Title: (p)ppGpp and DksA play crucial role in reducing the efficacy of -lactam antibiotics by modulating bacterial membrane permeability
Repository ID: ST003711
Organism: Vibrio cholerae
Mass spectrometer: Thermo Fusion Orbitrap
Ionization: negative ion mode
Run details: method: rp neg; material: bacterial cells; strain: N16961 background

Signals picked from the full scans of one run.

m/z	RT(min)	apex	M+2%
195.8108	4.36	1.3e4	-
199.8050	4.36	8.9e3	-
158.8466	4.36	5.0e3	-
137.8989	4.36	4.6e3	-
98.9557	4.36	4.0e3	-
282.8413	4.36	3.7e3	-
143.1076	4.36	3.1e3	-
332.0521	4.39	3.3e4	-
316.1516	4.39	2.6e4	-
478.0557	4.39	2.0e4	-
127.0148	4.39	1.9e4	-
468.5086	4.39	5.6e3	-
134.9878	4.39	5.5e3	-
160.8436	4.39	5.3e3	-
256.8223	4.39	4.8e3	-
123.0086	4.42	9.4e3	-
584.1741	4.48	2.4e4	-
91.0143	4.48	2.2e4	-
346.1621	4.48	1.4e4	-
274.1414	4.48	1.1e4	-
125.0355	4.48	1.1e4	-
610.6297	4.48	1.1e4	-
78.9588	4.48	8.7e3	-
229.9373	4.48	5.7e3	-
320.9038	4.48	5.4e3	-
180.0335	4.48	3.7e3	-
324.8810	4.51	5.2e3	-
253.8270	4.51	4.5e3	-
244.9856	4.51	4.1e3	-
232.9445	4.51	3.9e3	-
377.0054	4.51	3.6e3	-
95.0249	4.51	3.5e3	-
459.6473	4.54	1.6e4	-
135.0311	4.54	4.8e3	-
112.0038	4.54	3.9e3	-
470.5634	4.56	1.1e4	-
141.8680	4.56	8.4e3	-
323.9004	4.56	5.2e3	-
444.4673	4.56	4.1e3	-
361.8723	4.56	3.9e3	-
215.9218	4.56	3.3e3	-
360.1779	4.59	2.4e4	-
275.8799	4.59	1.8e4	-
409.0063	4.59	1.4e4	-
732.2599	4.59	1.1e4	-
216.8802	4.59	4.0e3	-
365.8494	4.59	3.6e3	-
309.8564	4.59	2.7e3	-
150.9828	4.62	1.3e4	-
316.1879	4.62	1.3e4	-
288.1568	4.62	9.9e3	-
208.9363	4.62	7.4e3	-
91.2347	4.62	5.4e3	-
221.9029	4.62	5.2e3	-
617.2251	4.62	3.8e3	-
492.8056	4.62	3.6e3	-
85.0293	4.62	2.9e3	-
306.9377	4.65	1.6e4	-
222.9496	4.65	4.2e3	-
235.9087	4.65	4.0e3	-
245.8949	4.65	3.7e3	-
746.2393	4.68	1.9e4	-
244.1304	4.68	1.3e4	-
524.6705	4.68	5.3e3	-
315.1677	4.68	5.0e3	-
271.8350	4.68	4.8e3	-
167.8366	4.68	4.5e3	-
146.0457	4.68	3.7e3	-
237.9079	4.68	3.7e3	-
76.0119	4.68	3.6e3	-
134.8647	4.71	2.2e4	-
112.9991	4.71	1.7e4	-
663.2273	4.71	9.9e3	-
143.0349	4.71	9.7e3	-
136.8630	4.71	9.0e3	-
292.9090	4.71	5.6e3	-
174.8284	4.71	4.9e3	-
179.0350	4.71	4.4e3	-
547.8568	4.71	4.2e3	-
372.9019	4.71	3.9e3	-
153.8998	4.71	3.5e3	-
438.8741	4.71	3.5e3	-
349.9124	4.71	3.3e3	-
302.9911	4.71	2.9e3	-
181.9765	4.71	2.7e3	-
258.9161	4.74	2.4e4	-
289.8857	4.74	7.2e3	-
602.6718	4.74	7.1e3	-
112.0402	4.74	7.0e3	-
156.0665	4.74	4.8e3	-
269.8452	4.74	4.7e3	-
179.9812	4.74	3.9e3	-
565.0482	4.74	3.5e3	-
524.8490	4.74	3.1e3	-
125.0243	4.74	2.9e3	-
633.2167	4.77	2.5e4	-
535.0848	4.77	2.0e4	-
327.1176	4.77	8.2e3	-
163.9287	4.77	7.1e3	-
191.0137	4.77	4.6e3	-
263.9556	4.77	4.6e3	-
112.0232	4.77	3.6e3	-
127.0015	4.77	3.2e3	-
561.5406	4.80	1.1e4	-
99.0450	4.80	9.4e3	-
208.9365	4.80	7.2e3	-
588.6900	4.80	6.7e3	-
224.9089	4.80	6.6e3	-
88.9879	4.80	4.6e3	-
430.9283	4.80	3.4e3	-
193.9519	4.80	3.3e3	-
181.9471	4.80	3.2e3	-
296.9476	4.80	2.6e3	-
168.8362	4.83	1.4e4	-
257.9547	4.83	3.4e3	-
100.9334	4.86	2.7e4	-
136.9097	4.86	1.1e4	-
144.9432	4.86	7.0e3	-
388.8740	4.86	5.4e3	-
360.9709	4.86	4.7e3	-
169.0869	4.86	4.0e3	-
475.8373	4.86	3.7e3	-
95.0249	4.86	2.6e3	-
91.0133	4.89	1.4e4	-
88.0038	4.89	1.2e4	-
194.9243	4.89	1.1e4	-
275.9062	4.89	9.9e3	-
392.8685	4.89	5.1e3	-
196.9439	4.89	5.1e3	-
530.8665	4.89	4.5e3	-
357.8730	4.89	3.8e3	-
159.9818	4.89	3.3e3	-
345.8940	4.89	2.9e3	-
325.8623	4.92	1.5e4	-
90.9953	4.92	1.3e4	-
188.8614	4.92	3.4e3	-
76.9878	4.92	3.4e3	-
224.9993	4.92	3.3e3	-
163.0379	4.95	1.1e4	-
197.8522	4.95	7.2e3	-
91.2349	4.95	5.4e3	-
653.7136	4.95	4.8e3	-
306.9244	4.95	4.0e3	-
102.9331	4.95	3.4e3	-
112.0038	4.95	3.1e3	-
325.9012	4.98	5.2e3	-
307.8959	4.98	4.3e3	-
174.8288	4.98	3.9e3	-
118.9924	4.98	3.9e3	-
269.8380	4.98	3.4e3	-
439.8886	5.01	8.3e3	-
114.9895	5.01	6.1e3	-
128.8779	5.01	4.6e3	-
187.0612	5.01	4.5e3	-
324.9427	5.01	4.5e3	-
262.9119	5.01	4.2e3	-
168.9489	5.01	4.2e3	-
433.8369	5.01	4.1e3	-
240.9110	5.01	3.9e3	-
181.9766	5.01	3.8e3	-
339.9923	5.01	3.6e3	-
662.1577	5.04	2.3e4	-
330.1672	5.04	2.0e4	-
316.1517	5.04	1.6e4	-
375.8781	5.04	1.5e4	-
102.9486	5.04	1.1e4	-
298.1774	5.04	7.3e3	-
94.9948	5.04	4.9e3	-
240.9029	5.04	4.1e3	-
162.8409	5.04	3.5e3	-
141.0192	5.04	3.4e3	-
220.8452	5.04	3.4e3	-
104.9537	5.07	2.3e4	-
161.8498	5.07	5.2e3	-
324.8809	5.07	4.7e3	-
454.0319	5.10	1.5e4	-
909.0706	5.10	5.5e3	-
191.0137	5.10	4.5e3	-
323.9005	5.10	4.4e3	-
110.9756	5.10	3.7e3	-
154.9327	5.10	3.5e3	-
412.8989	5.10	3.4e3	-
169.8336	5.10	3.4e3	-
179.0349	5.10	3.3e3	-
217.8502	5.10	3.2e3	-
176.0386	5.13	3.0e4	-
409.0728	5.13	2.5e4	-
90.9930	5.13	1.9e4	-
114.9896	5.13	8.8e3	-
73.0293	5.13	5.2e3	-
112.9708	5.13	2.4e3	-
532.2627	5.15	3.0e4	-
129.0556	5.15	3.0e4	-
323.0887	5.15	6.1e3	-
133.0141	5.15	5.7e3	-
579.7448	5.15	5.6e3	-
169.0505	5.15	3.9e3	-
438.8741	5.15	2.8e3	-
149.0277	5.18	3.3e4	-
98.0245	5.18	9.2e3	-
140.0352	5.18	3.2e3	-
330.2037	5.21	1.2e4	-
157.0505	5.21	1.1e4	-
456.8788	5.21	4.2e3	-
146.9873	5.21	4.1e3	-
146.0457	5.21	3.3e3	-
277.8769	5.24	7.8e3	-
174.8286	5.24	4.2e3	-
443.8311	5.24	4.2e3	-
153.8998	5.24	3.0e3	-
149.0030	5.24	2.7e3	-
300.1931	5.27	2.5e4	-
750.2105	5.27	2.2e4	-
208.9365	5.27	1.0e4	-
772.1927	5.27	1.0e4	-
375.8438	5.27	4.7e3	-
204.9246	5.27	4.6e3	-
385.8800	5.27	4.2e3	-
367.0520	5.27	4.1e3	-
146.9316	5.27	3.5e3	-
189.8706	5.27	3.5e3	-
219.8627	5.27	3.2e3	-
554.8905	5.27	2.5e3	-
130.9440	5.30	2.5e4	-
117.0556	5.30	2.1e4	-
144.0665	5.30	1.3e4	-
385.8737	5.30	5.5e3	-
417.8997	5.30	3.8e3	-
164.9272	5.33	2.3e4	-
152.9784	5.33	1.5e4	-
260.9164	5.33	8.3e3	-
192.9589	5.33	4.6e3	-
137.8989	5.33	4.2e3	-
159.8786	5.33	3.9e3	-
452.8498	5.33	3.5e3	-
377.0054	5.33	3.4e3	-
199.8050	5.33	3.1e3	-
357.8730	5.33	3.1e3	-
181.9471	5.33	2.9e3	-
76.0119	5.33	2.8e3	-
271.8350	5.33	2.6e3	-
116.0351	5.36	3.0e4	-
136.8630	5.36	1.2e4	-
195.8552	5.36	5.5e3	-
196.0108	5.36	4.6e3	-
155.0348	5.36	3.3e3	-
403.5559	5.39	6.8e3	-
203.8862	5.39	3.5e3	-
393.8940	5.39	3.3e3	-
334.9973	5.39	3.0e3	-
74.0245	5.39	2.9e3	-
317.9515	5.39	2.9e3	-
271.0702	5.42	3.4e4	-
783.3167	5.42	7.9e3	-
292.1305	5.42	7.1e3	-
392.8684	5.42	5.4e3	-
150.9987	5.42	3.9e3	-
214.9534	5.42	3.2e3	-
224.9991	5.42	3.2e3	-
229.1559	5.45	2.9e4	-
227.1038	5.45	2.1e4	-
91.0142	5.45	1.6e4	-
158.0822	5.45	1.4e4	-
384.0423	5.45	5.7e3	-
267.0100	5.45	4.2e3	-
297.9008	5.45	4.1e3	-
146.9439	5.45	3.5e3	-
213.9151	5.45	3.4e3	-
455.8639	5.45	2.8e3	-
90.9929	5.48	2.1e4	-
91.2349	5.48	7.2e3	-
135.0311	5.48	4.6e3	-
198.9227	5.48	4.5e3	-
148.9389	5.48	4.1e3	-
181.0506	5.51	2.1e4	-
177.9570	5.51	1.3e4	-
148.9186	5.51	7.1e3	-
115.0147	5.51	4.0e3	-
169.8336	5.51	3.0e3	-
346.1622	5.54	1.3e4	-
770.1774	5.54	1.1e4	-
136.8629	5.54	9.4e3	-
249.9050	5.54	3.7e3	-
558.0547	5.57	1.3e4	-
82.9717	5.60	3.3e4	-
174.8288	5.60	6.4e3	-
232.9351	5.60	5.5e3	-
191.9314	5.60	5.2e3	-
320.8645	5.60	5.1e3	-
468.8969	5.60	4.1e3	-
342.0880	5.63	3.2e4	-
172.0073	5.63	1.0e4	-
101.0065	5.63	5.8e3	-
276.9241	5.63	4.4e3	-
263.9926	5.63	4.1e3	-
223.9629	5.63	3.3e3	-
297.0164	5.66	1.3e4	-
330.1673	5.66	9.2e3	-
196.0050	5.66	9.1e3	-
195.0411	5.66	8.4e3	-
212.9952	5.66	4.9e3	-
233.0044	5.66	3.9e3	-
169.0505	5.66	3.5e3	-
313.8806	5.66	3.5e3	-
485.8873	5.66	3.2e3	-
192.9288	5.69	2.2e4	-
90.9926	5.69	1.6e4	-
199.8869	5.69	5.6e3	-
100.0038	5.69	5.2e3	-
365.8492	5.69	4.6e3	-
188.9980	5.69	4.4e3	-
200.9980	5.69	3.9e3	-
443.8656	5.72	1.0e4	-
136.8629	5.72	1.0e4	-
360.1779	5.72	9.9e3	-
320.8865	5.72	8.0e3	-
103.0035	5.72	6.3e3	-
168.9489	5.72	4.4e3	-
68.9955	5.72	4.4e3	-
127.0013	5.72	3.8e3	-
320.9039	5.72	3.7e3	-
159.9862	5.72	3.6e3	-
375.8441	5.72	3.4e3	-
236.9993	5.72	3.4e3	-
578.8694	5.72	3.1e3	-
460.8559	5.75	5.8e3	-
330.8993	5.75	3.9e3	-
536.8844	5.75	3.8e3	-
433.8369	5.75	3.8e3	-
588.6560	5.75	3.4e3	-
424.9116	5.75	3.1e3	-
157.0117	5.78	1.3e4	-
193.9519	5.78	3.5e3	-
317.9515	5.78	3.0e3	-
330.9208	5.78	2.4e3	-
790.0667	5.81	1.9e4	-
394.5295	5.81	1.4e4	-
298.1775	5.81	1.1e4	-
808.0773	5.81	1.0e4	-
225.9267	5.81	7.6e3	-
365.8837	5.81	5.0e3	-
128.8779	5.81	3.7e3	-
453.8679	5.81	3.5e3	-
284.9249	5.81	3.2e3	-
508.8754	5.81	3.1e3	-
134.0471	5.84	3.2e4	-
112.9988	5.84	1.4e4	-
438.8743	5.84	3.8e3	-
615.8442	5.84	3.5e3	-
330.0977	5.87	3.4e4	-
176.9602	5.87	4.7e3	-
228.9028	5.87	3.6e3	-
699.2216	5.90	1.2e4	-
400.9095	5.90	6.7e3	-
162.9398	5.90	4.6e3	-
76.9878	5.90	4.5e3	-
650.8687	5.90	4.3e3	-
179.0560	5.90	3.3e3	-
273.0342	5.93	8.2e3	-
393.8941	5.93	5.4e3	-
361.8723	5.93	4.5e3	-
179.9810	5.93	3.6e3	-
161.8497	5.93	2.9e3	-
138.0559	5.95	1.8e4	-
124.0402	5.95	4.7e3	-
234.9119	5.95	4.4e3	-
468.8968	5.95	4.2e3	-
224.9993	5.95	4.0e3	-
102.9334	5.95	3.7e3	-
315.8777	5.95	3.4e3	-
592.8363	5.95	3.1e3	-
223.9628	5.98	4.3e3	-
134.9878	5.98	3.8e3	-
154.9327	5.98	3.4e3	-
167.8366	5.98	3.2e3	-
181.9766	6.01	4.4e3	-
207.9761	6.01	4.4e3	-
387.8763	6.01	4.1e3	-
528.8434	6.01	3.7e3	-
268.0441	6.01	3.7e3	-
184.9503	6.01	3.4e3	-
191.0197	6.01	3.0e3	-
213.9151	6.01	2.7e3	-
139.0763	6.04	3.2e4	-
114.9897	6.04	8.2e3	-
267.0099	6.04	4.8e3	-
153.8999	6.04	3.9e3	-
342.9478	6.04	3.4e3	-
182.9547	6.04	3.3e3	-
806.1327	6.07	1.2e4	-
135.0311	6.07	4.6e3	-
475.8374	6.07	3.8e3	-
275.9188	6.07	3.5e3	-
140.0352	6.07	2.8e3	-
187.9343	6.10	5.8e3	-
173.1182	6.10	5.0e3	-
107.9937	6.10	4.0e3	-
525.1285	6.10	3.9e3	-
88.0120	6.10	3.9e3	-
306.9243	6.10	3.3e3	-
